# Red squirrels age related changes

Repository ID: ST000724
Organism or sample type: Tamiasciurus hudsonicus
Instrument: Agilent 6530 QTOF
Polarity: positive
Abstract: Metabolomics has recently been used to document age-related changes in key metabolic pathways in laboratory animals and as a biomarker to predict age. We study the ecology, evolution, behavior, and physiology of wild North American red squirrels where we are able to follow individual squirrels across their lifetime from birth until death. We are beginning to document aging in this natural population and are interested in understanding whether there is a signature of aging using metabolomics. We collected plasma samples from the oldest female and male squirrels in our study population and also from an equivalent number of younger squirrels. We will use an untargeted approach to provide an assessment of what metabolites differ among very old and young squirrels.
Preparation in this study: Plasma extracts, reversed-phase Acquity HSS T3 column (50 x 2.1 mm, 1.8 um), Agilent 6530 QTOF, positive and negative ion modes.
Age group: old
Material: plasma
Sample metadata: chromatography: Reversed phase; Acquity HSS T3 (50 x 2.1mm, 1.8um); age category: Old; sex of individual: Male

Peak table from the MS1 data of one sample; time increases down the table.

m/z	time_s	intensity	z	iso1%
669.559	1449	5.8e3	1	52
777.557	1449	4.0e3	-	-
671.571	1449	3.8e3	1	46
783.031	1449	3.3e3	-	-
403.758	1449	3.3e3	2	50
901.725	1449	3.3e3	1	68
774.042	1449	6.3e3	2	102
815.535	1449	3.8e3	2	76
908.498	1449	3.3e3	1	62
896.534	1449	2.9e3	-	-
826.039	1450	7.9e3	1	31
431.749	1450	6.0e3	2	53
361.166	1450	5.0e3	-	-
834.532	1450	4.3e3	2	118
432.747	1450	3.6e3	2	55
430.748	1450	3.4e3	2	60
890.524	1450	3.2e3	1	63
812.547	1450	2.8e3	-	-
764.524	1450	1.5e4	1	54
391.753	1450	6.5e3	2	45
816.543	1450	5.8e3	1	54
800.528	1450	4.3e3	2	91
804.034	1450	4.1e3	-	-
794.546	1450	4.1e3	-	-
795.030	1450	3.8e3	-	-
502.330	1451	1.4e4	1	30
814.040	1451	9.4e3	-	-
337.167	1451	7.4e3	-	-
797.528	1451	4.4e3	-	-
798.526	1451	4.1e3	-	-
792.539	1451	3.9e3	-	-
810.025	1452	3.0e3	-	-
810.534	1453	9.7e3	2	78
788.538	1453	8.6e3	2	88
801.541	1454	1.7e4	2	100
803.041	1454	4.1e3	1	57
798.024	1454	3.9e3	1	67
714.507	1454	3.0e3	1	44
418.749	1454	4.7e3	2	72
406.741	1454	3.7e3	2	50
781.031	1454	2.9e3	-	-
419.748	1455	1.3e4	2	49
420.748	1455	7.3e3	2	44
762.515	1455	7.3e3	1	50
678.544	1455	5.3e3	1	33
285.133	1455	4.6e3	-	-
792.041	1455	4.6e3	-	-
775.551	1455	3.9e3	-	-
339.165	1455	3.5e3	-	-
389.748	1455	2.8e3	2	47
751.574	1455	1.6e4	1	49
384.272	1455	5.2e3	2	48
866.522	1455	4.5e3	1	52
824.579	1456	1.6e4	1	59
615.263	1456	8.5e3	1	44
384.274	1456	4.7e3	2	52
367.337	1456	3.9e3	1	40
140.995	1456	1.2e4	-	-
846.559	1456	8.2e3	1	53
173.962	1456	6.7e3	-	-
101.965	1456	5.9e3	-	-
116.986	1456	5.0e3	-	-
862.510	1456	3.6e3	1	67
923.501	1456	3.2e3	1	69
138.972	1456	2.9e3	-	-
98.962	1456	2.9e3	-	-
848.570	1456	2.7e3	-	-
145.955	1457	1.8e4	-	-
794.568	1457	1.7e4	1	52
99.969	1457	1.4e4	-	-
141.959	1457	1.2e4	-	-
369.352	1457	1.1e4	1	33
816.548	1457	1.1e4	1	55
127.957	1457	8.5e3	-	-
856.579	1457	7.0e3	1	68
669.559	1457	6.9e3	1	52
695.575	1457	6.8e3	1	63
142.990	1457	4.8e3	-	-
671.572	1457	4.6e3	1	52
884.499	1457	4.1e3	1	57
780.043	1457	4.0e3	-	-
878.562	1457	3.9e3	1	57
872.536	1457	3.6e3	1	75
777.034	1457	3.4e3	2	94
716.563	1457	3.3e3	-	-
126.985	1457	3.0e3	-	-
113.976	1457	3.0e3	-	-
901.727	1457	3.0e3	1	65
176.953	1457	2.6e3	-	-
469.366	1457	1.4e4	1	32
385.754	1457	1.0e4	2	49
429.374	1457	8.1e3	1	37
776.543	1457	5.3e3	1	60
182.971	1457	5.0e3	-	-
174.957	1457	4.9e3	-	-
159.983	1457	4.7e3	1	18
167.009	1458	4.3e3	-	-
798.540	1458	3.5e3	2	72
797.549	1458	3.1e3	-	-
372.273	1458	8.5e3	2	49
